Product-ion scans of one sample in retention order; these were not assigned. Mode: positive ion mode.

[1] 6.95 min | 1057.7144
strong (>30%): 510.351 548.368 549.374
medium (5-30%): 104.110 184.072 464.312 506.361 511.359 532.334 550.360

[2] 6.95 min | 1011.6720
strong (>30%): 506.357 507.360 548.369 549.373
medium (5-30%): 104.109 184.073 488.309 508.367 510.352 570.362

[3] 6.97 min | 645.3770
strong (>30%): 188.091 341.303
medium (5-30%): 140.072 152.070 170.078 206.103 220.034 342.308 542.327 560.334

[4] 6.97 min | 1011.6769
strong (>30%): 506.357 548.367
medium (5-30%): 104.109 486.295 507.365 508.363 510.349 528.339 549.379 550.291

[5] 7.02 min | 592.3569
strong (>30%): 112.075 172.095 313.271
medium (5-30%): 154.083 173.098 184.071 227.141 265.006 283.017 462.260

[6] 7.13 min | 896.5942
strong (>30%): 546.353
medium (5-30%): 146.981 487.278 488.289 547.356
weak (<5%): 184.070 342.306 489.275 524.361 548.352

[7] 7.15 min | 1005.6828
strong (>30%): 184.073 524.370
medium (5-30%): 482.322 525.374
weak (<5%): 185.077 526.288 526.378

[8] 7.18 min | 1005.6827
strong (>30%): 184.072 524.369
medium (5-30%): 482.322 525.372 526.288
weak (<5%): 185.075 341.307 483.323 506.361 526.376

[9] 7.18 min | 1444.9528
strong (>30%): 482.322 963.641 964.645
medium (5-30%): 483.325 965.649 1444.968

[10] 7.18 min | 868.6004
strong (>30%): 482.327 546.349
medium (5-30%): 104.107 146.986 184.072 341.303 342.312 487.272 504.309 547.354

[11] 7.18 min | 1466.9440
strong (>30%): 482.322 504.304
medium (5-30%): 483.325 505.306 524.368 525.377 963.637 985.621 986.626
weak (<5%): 964.646

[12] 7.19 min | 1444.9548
strong (>30%): 482.323 963.641 964.644
medium (5-30%): 483.326 965.646
weak (<5%): 484.322 966.639 1444.964

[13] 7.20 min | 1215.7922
strong (>30%): 482.321 504.304
medium (5-30%): 483.331 484.322 505.303 507.268 963.638 964.632 985.627 986.636

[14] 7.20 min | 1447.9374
strong (>30%): 482.321
medium (5-30%): 483.325 484.328 963.636 964.642
weak (<5%): 464.315 965.642

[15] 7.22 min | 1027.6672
strong (>30%): 546.349
medium (5-30%): 524.368 547.351
weak (<5%): 104.107 487.274 525.367 547.295 548.357

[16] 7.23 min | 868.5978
strong (>30%): 546.350
medium (5-30%): 104.108 487.276 488.280 524.360 547.283 547.354 548.345
weak (<5%): 147.100 546.452

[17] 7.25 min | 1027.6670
strong (>30%): 546.350
medium (5-30%): 104.108 524.368 547.352
weak (<5%): 487.282 525.374 546.277 548.361

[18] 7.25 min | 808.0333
strong (>30%): 546.351 547.355
medium (5-30%): 104.107 487.276
weak (<5%): 184.071 524.370 548.369 693.357

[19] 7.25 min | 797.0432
strong (>30%): 524.367 525.372 546.350 547.352
medium (5-30%): 104.108 184.072 487.277 526.374 548.354
weak (<5%): 506.358

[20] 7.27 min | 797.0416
strong (>30%): 524.370 546.352 547.353
medium (5-30%): 104.108 184.073 487.278 525.374 526.377 548.362
weak (<5%): 506.366

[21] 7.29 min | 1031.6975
strong (>30%): 524.369 546.352
medium (5-30%): 104.108 184.073 525.374 547.354 548.356
weak (<5%): 487.273 506.355 526.378

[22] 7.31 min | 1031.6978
strong (>30%): 524.370 546.351
medium (5-30%): 104.108 487.282 525.372 547.354
weak (<5%): 184.073 526.377 548.364 550.384

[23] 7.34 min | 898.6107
strong (>30%): 546.351
medium (5-30%): 104.108 487.278 547.358
weak (<5%): 313.271 488.283 546.281 548.355

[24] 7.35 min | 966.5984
strong (>30%): 313.273 341.304 482.322 546.353
medium (5-30%): 342.307 449.262 483.323 504.300 524.370 572.373

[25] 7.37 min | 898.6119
strong (>30%): 546.351
medium (5-30%): 104.108 487.278 547.354
weak (<5%): 208.001 488.284 548.299 548.361

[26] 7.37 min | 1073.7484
strong (>30%): 524.363 550.386 551.392
medium (5-30%): 104.106 184.076 525.377 546.350 572.366 573.365 610.361

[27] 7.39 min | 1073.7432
strong (>30%): 524.367 550.383 551.386
medium (5-30%): 104.108 525.366 546.350 547.355 572.366 610.366 1073.750

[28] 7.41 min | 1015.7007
strong (>30%): 550.385 551.383
medium (5-30%): 104.107 341.301 466.327 507.264 524.375 546.352 548.294 572.371

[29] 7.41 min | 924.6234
strong (>30%): 572.366 573.369 922.015
medium (5-30%): 104.108 313.268 488.301 513.289 546.356 547.351 923.017

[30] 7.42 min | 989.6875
strong (>30%): 466.331 524.366
medium (5-30%): 104.108 341.304 467.343 507.267 525.372 550.382 551.398 572.366

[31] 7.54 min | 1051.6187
strong (>30%): 341.301 526.311
medium (5-30%): 106.051 342.307 354.297 421.269 422.271 508.299 524.369 527.314

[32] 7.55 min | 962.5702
strong (>30%): 341.302 342.306 421.270 508.299 526.309
medium (5-30%): 106.049 260.050 524.372 527.317 548.295

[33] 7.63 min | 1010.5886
strong (>30%): 341.302 421.272 482.323 508.299 526.311
medium (5-30%): 106.051 342.307 483.321 527.323 548.296

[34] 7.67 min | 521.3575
strong (>30%): 104.108 184.073 341.301
medium (5-30%): 155.011 237.218 339.283 381.340 385.182 387.183 506.367

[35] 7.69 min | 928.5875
strong (>30%): 341.303 421.268 526.313
medium (5-30%): 106.051 155.011 260.051 342.307 354.296 508.303 527.314

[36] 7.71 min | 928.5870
strong (>30%): 341.303 421.269 526.310
medium (5-30%): 106.051 260.049 342.303 354.298 422.270 508.299 527.312

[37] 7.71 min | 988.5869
strong (>30%): 341.300 421.269 508.301 526.309 527.313
medium (5-30%): 106.051 342.300 354.294 422.267 549.299

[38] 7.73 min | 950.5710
strong (>30%): 548.291
medium (5-30%): 207.999 341.300 443.251 461.261 526.309 549.299 550.294
weak (<5%): 421.265 546.348

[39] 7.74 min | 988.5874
strong (>30%): 341.300 421.268 508.305 526.311
medium (5-30%): 106.052 342.305 422.277 527.316 570.283 584.240

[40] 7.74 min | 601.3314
strong (>30%): 104.106 184.073 341.304
medium (5-30%): 95.087 98.984 124.998 155.010 225.163 342.253 342.305

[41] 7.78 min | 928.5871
strong (>30%): 341.303 421.269 526.312
medium (5-30%): 106.050 260.052 342.306 354.300 422.273 508.300 527.315

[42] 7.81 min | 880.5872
strong (>30%): 341.302 421.268 526.310
medium (5-30%): 106.050 155.011 260.051 342.306 354.297 508.300 527.313

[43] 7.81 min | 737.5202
strong (>30%): 377.261 378.266 379.271 383.244
medium (5-30%): 245.224 263.233 380.273 383.747 384.244 411.197

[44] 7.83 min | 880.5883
strong (>30%): 341.302 421.268 526.312
medium (5-30%): 106.051 155.011 342.306 354.298 508.297 509.305 527.314

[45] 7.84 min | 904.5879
strong (>30%): 341.302 421.268 526.309
medium (5-30%): 106.049 342.306 354.299 422.272 508.301 527.313 548.292

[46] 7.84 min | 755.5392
strong (>30%): 401.263
medium (5-30%): 377.263 378.267 402.267
weak (<5%): 184.073 403.269

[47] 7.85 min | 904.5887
strong (>30%): 341.302 421.271 526.311 548.292
medium (5-30%): 106.051 260.051 342.305 508.299 527.313 549.296

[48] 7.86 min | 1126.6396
strong (>30%): 341.302 526.311
medium (5-30%): 106.052 260.052 342.305 421.267 508.302 509.300 527.311 528.320

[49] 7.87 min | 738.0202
strong (>30%): 245.225 263.234 337.271 377.265 378.267 379.270 380.273 411.200
medium (5-30%): 412.205 413.197

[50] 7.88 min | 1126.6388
strong (>30%): 341.301 526.311
medium (5-30%): 106.051 342.303 421.270 422.276 508.301 509.307 527.311 528.313

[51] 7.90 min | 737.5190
strong (>30%): 263.235 377.263 378.267 379.269
medium (5-30%): 245.223 337.269 380.271 383.241 411.200 413.198

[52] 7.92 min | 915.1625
strong (>30%): 263.237 383.242 383.743 384.240 411.198 560.879 561.381
medium (5-30%): 337.273 413.197 560.375

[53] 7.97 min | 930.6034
strong (>30%): 341.303 421.271 508.302 526.310
medium (5-30%): 106.051 342.306 354.297 422.273 527.313 574.386

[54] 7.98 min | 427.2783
strong (>30%): 85.030 427.282
medium (5-30%): 109.098 113.001 144.100 369.296
weak (<5%): 95.084 98.989 129.083 169.025

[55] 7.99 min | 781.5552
strong (>30%): 427.280
medium (5-30%): 184.072 313.273 377.264 428.283
weak (<5%): 169.026 378.268 407.251 429.286

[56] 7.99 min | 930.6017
strong (>30%): 341.301 421.268 526.315 574.383
medium (5-30%): 104.108 106.049 342.310 354.297 508.302 575.380

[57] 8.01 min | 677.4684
strong (>30%): 323.195
medium (5-30%): 324.200 337.269 377.264
weak (<5%): 177.097 237.068 279.167 321.131 321.218 325.212

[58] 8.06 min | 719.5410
strong (>30%): 377.264
medium (5-30%): 184.071 365.266 366.268 378.268
weak (<5%): 379.266 403.276

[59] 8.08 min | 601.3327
strong (>30%): 341.303
medium (5-30%): 98.986 104.108 146.982 155.009 173.022 261.039 342.307 541.325 542.325

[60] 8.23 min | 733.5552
strong (>30%): 403.279
medium (5-30%): 184.072 353.263 404.283
weak (<5%): 405.286

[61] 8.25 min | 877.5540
strong (>30%): 183.041 313.272
medium (5-30%): 155.010 184.045 201.052 314.276 421.270 422.271 548.293
weak (<5%): 461.258

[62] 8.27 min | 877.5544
strong (>30%): 183.041 313.272
medium (5-30%): 155.010 201.051 314.276 421.267
weak (<5%): 127.015 184.044 315.282 422.271

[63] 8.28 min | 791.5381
strong (>30%): 461.260
medium (5-30%): 183.042 184.074 313.270 462.265 463.266
weak (<5%): 148.998 155.008 339.290 353.263

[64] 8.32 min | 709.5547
strong (>30%): 353.264 379.280
medium (5-30%): 354.268 380.283
weak (<5%): 355.270 381.286

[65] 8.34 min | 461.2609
strong (>30%): 148.996 313.270 461.262
medium (5-30%): 98.986 109.103 176.995 223.031 257.251 314.276 353.260

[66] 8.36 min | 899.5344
strong (>30%): 461.262
medium (5-30%): 183.041 462.264 463.269
weak (<5%): 313.277 339.278 355.311 546.346 548.292

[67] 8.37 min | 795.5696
strong (>30%): 183.040 313.272
medium (5-30%): 155.011 184.043 201.052 314.275 421.272 422.272
weak (<5%): 127.015 239.234

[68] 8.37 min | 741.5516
strong (>30%): 379.279 380.283 381.286
medium (5-30%): 184.072 265.249 382.288 385.264 413.219
weak (<5%): 339.286 415.215

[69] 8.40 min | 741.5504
strong (>30%): 379.280 380.283 381.285
medium (5-30%): 265.250 382.288 413.219
weak (<5%): 184.074 339.288 385.264 415.213

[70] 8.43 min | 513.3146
strong (>30%): 341.302
medium (5-30%): 95.086 98.988 109.096 135.119 155.017 184.076 256.268 342.306 511.306

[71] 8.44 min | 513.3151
strong (>30%): 341.304
medium (5-30%): 98.985 109.101 155.011 173.020 179.108 181.091 256.260 280.122 342.301

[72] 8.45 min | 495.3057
strong (>30%): 140.067 184.074
medium (5-30%): 96.080 98.980 104.114 114.008 141.069 155.011 183.040 313.274

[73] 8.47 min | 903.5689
strong (>30%): 183.041 339.287
medium (5-30%): 201.053 313.272 314.276 340.290 421.269 447.284 461.259 462.263

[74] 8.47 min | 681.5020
strong (>30%): 325.209 326.212
medium (5-30%): 323.144 325.160 329.154 379.282
weak (<5%): 234.078 327.214 419.112 521.124

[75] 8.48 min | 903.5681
strong (>30%): 183.041 313.272 339.286
medium (5-30%): 201.051 340.291 421.273 447.290 461.260 462.266 548.296

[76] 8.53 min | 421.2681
strong (>30%): 98.985 155.011 183.042
medium (5-30%): 156.013 419.281
weak (<5%): 81.071 98.946 107.087 137.129 139.116

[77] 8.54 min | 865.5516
strong (>30%): 509.256 510.265
medium (5-30%): 123.076 147.099 175.100 183.041 187.150 379.284 461.258 483.255

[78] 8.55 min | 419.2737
strong (>30%): 98.986 155.010
medium (5-30%): 109.100 149.024 183.045
weak (<5%): 132.099 137.097 156.016 201.127 293.163

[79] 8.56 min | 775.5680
strong (>30%): 419.274 420.280
medium (5-30%): 147.100 184.073 379.284 421.279
weak (<5%): 89.058 133.087 177.118 510.268

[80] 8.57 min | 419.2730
strong (>30%): 98.985 155.010
medium (5-30%): 91.052 183.041 197.083 203.004 419.273
weak (<5%): 112.011 163.108 235.027

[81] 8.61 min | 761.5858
strong (>30%): 184.073 405.296
medium (5-30%): 379.278 380.283 406.299 453.235
weak (<5%): 146.980 185.078 377.266 705.481

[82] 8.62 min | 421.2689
strong (>30%): 98.986 155.010
medium (5-30%): 183.041 185.046 247.134

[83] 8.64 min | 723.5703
strong (>30%): 367.281 379.279 380.284 405.293
medium (5-30%): 184.069 368.286 377.267 406.305 542.484 666.488

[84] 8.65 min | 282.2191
strong (>30%): 134.098
medium (5-30%): 106.065 135.103 210.127 211.140 282.220
weak (<5%): 95.071 115.051 146.962 208.928

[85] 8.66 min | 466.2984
strong (>30%): 98.985 127.016 155.010 183.041 339.288 340.294
medium (5-30%): 95.087 184.046 201.050 265.247

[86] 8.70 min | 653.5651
strong (>30%): 337.269 339.285
medium (5-30%): 214.146 338.272 340.291 351.226
weak (<5%): 215.141 216.094 341.293

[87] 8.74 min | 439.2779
strong (>30%): 98.986 155.010 183.040 313.271
medium (5-30%): 127.014 169.025 201.055 209.073 314.276
weak (<5%): 437.212

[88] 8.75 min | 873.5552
strong (>30%): 183.041 301.207 339.287
medium (5-30%): 169.026 201.055 313.274 340.288 447.288 461.254 483.238

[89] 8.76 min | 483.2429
strong (>30%): 124.938 170.979 437.201 483.245
medium (5-30%): 127.017 142.946 183.044 227.004 339.287 438.200

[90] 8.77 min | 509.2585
strong (>30%): 170.979 463.217 509.260
medium (5-30%): 124.939 227.006 464.226
weak (<5%): 142.950 188.988 198.974 327.219

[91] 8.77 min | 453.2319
strong (>30%): 156.964 196.995 421.206 453.233
medium (5-30%): 85.030 124.937 155.955 169.969 313.276 422.211

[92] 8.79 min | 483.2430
strong (>30%): 170.978 437.201 483.243
medium (5-30%): 124.938 142.947 183.040 227.004 301.209 339.287 438.206

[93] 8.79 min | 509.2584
strong (>30%): 170.979 463.217 509.259
medium (5-30%): 124.938 227.005 464.220
weak (<5%): 142.946 198.969 327.227 465.220

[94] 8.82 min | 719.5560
strong (>30%): 365.300 377.242
medium (5-30%): 184.070 363.283 366.305 378.244 379.278 425.284 481.313
weak (<5%): 380.284

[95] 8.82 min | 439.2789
strong (>30%): 98.984 155.011 183.040 313.271
medium (5-30%): 112.999 127.016 156.015 177.087 201.048 314.276

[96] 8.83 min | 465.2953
strong (>30%): 98.985 155.010 183.041 339.286
medium (5-30%): 97.065 107.085 109.100 127.017 201.052 340.290

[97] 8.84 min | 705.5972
strong (>30%): 363.285 365.300
medium (5-30%): 184.074 364.291 366.305
weak (<5%): 367.306 377.244

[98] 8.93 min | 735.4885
strong (>30%): 184.072 453.231
medium (5-30%): 377.255 379.274 380.280 381.295 421.210 454.235 455.245
weak (<5%): 271.117

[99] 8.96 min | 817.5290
strong (>30%): 169.025 409.269
medium (5-30%): 112.999 170.023 184.072 191.127 337.267 410.266 411.279 461.258

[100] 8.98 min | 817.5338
strong (>30%): 169.027 184.070 461.263
medium (5-30%): 147.103 337.266 417.224 421.285 457.267 462.271 509.259

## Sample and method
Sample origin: Mus musculus
MS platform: maXis 4G
Extract: methanol-water (7:3)
Material: colon
Treatment: vehicle
Project: Bile acids gavage experiment
Tags: bile acids, mice
